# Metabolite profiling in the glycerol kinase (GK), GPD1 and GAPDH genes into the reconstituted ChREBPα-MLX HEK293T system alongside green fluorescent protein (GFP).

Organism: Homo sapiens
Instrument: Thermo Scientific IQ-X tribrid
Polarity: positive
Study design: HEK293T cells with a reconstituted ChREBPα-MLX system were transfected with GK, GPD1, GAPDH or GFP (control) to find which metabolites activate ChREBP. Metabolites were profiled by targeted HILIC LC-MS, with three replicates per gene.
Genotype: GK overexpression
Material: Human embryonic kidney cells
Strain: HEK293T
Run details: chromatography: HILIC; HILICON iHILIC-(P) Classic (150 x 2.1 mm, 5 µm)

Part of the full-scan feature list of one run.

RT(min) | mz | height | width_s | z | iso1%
2.01 | 400.343 | 4.9e5 | 6 | - | -
2.01 | 210.076 | 3.7e5 | 6 | - | -
2.01 | 179.070 | 3.2e5 | 6 | - | -
2.01 | 166.086 | 3.0e5 | 9 | - | -
2.01 | 300.193 | 2.7e5 | 7 | - | -
2.01 | 568.340 | 2.4e5 | 6 | - | -
2.01 | 376.154 | 2.0e5 | 7 | - | -
2.01 | 570.356 | 1.7e5 | 6 | - | -
2.01 | 306.137 | 1.7e5 | 10 | - | -
2.01 | 288.127 | 1.5e5 | 9 | - | -
2.01 | 189.112 | 1.2e5 | 6 | - | -
2.01 | 187.054 | 1.1e5 | 6 | - | -
2.01 | 318.149 | 1.1e5 | 7 | - | -
2.01 | 220.064 | 1.1e5 | 10 | - | -
2.01 | 251.113 | 9.8e4 | 7 | - | -
2.01 | 233.102 | 9.2e4 | 6 | - | -
2.01 | 144.102 | 7.0e4 | 9 | - | -
2.01 | 403.220 | 6.2e4 | 9 | - | -
2.01 | 340.198 | 5.9e4 | 15 | - | -
2.01 | 384.224 | 5.5e4 | 6 | - | -
2.01 | 226.108 | 3.9e4 | 20 | - | -
2.04 | 546.355 | 3.6e5 | 7 | - | -
2.04 | 261.131 | 2.5e5 | 6 | - | -
2.04 | 562.328 | 2.1e5 | 6 | - | -
2.04 | 277.165 | 1.7e5 | 6 | - | -
2.04 | 398.327 | 1.4e5 | 6 | - | -
2.04 | 248.149 | 1.2e5 | 24 | - | -
2.04 | 100.076 | 1.2e5 | 9 | - | -
2.04 | 344.182 | 1.1e5 | 21 | - | -
2.04 | 203.049 | 1.1e5 | 7 | - | -
2.04 | 275.106 | 8.1e4 | 12 | - | -
2.04 | 200.092 | 6.0e4 | 15 | - | -
2.04 | 265.129 | 5.5e4 | 9 | - | -
2.06 | 226.129 | 5.8e5 | 6 | - | -
2.06 | 510.356 | 5.7e5 | 6 | - | -
2.06 | 330.203 | 4.0e5 | 11 | - | -
2.06 | 224.059 | 2.3e5 | 12 | - | -
2.06 | 138.055 | 1.6e5 | 4 | - | -
2.06 | 192.160 | 1.5e5 | 7 | - | -
2.06 | 103.039 | 1.4e5 | 7 | - | -
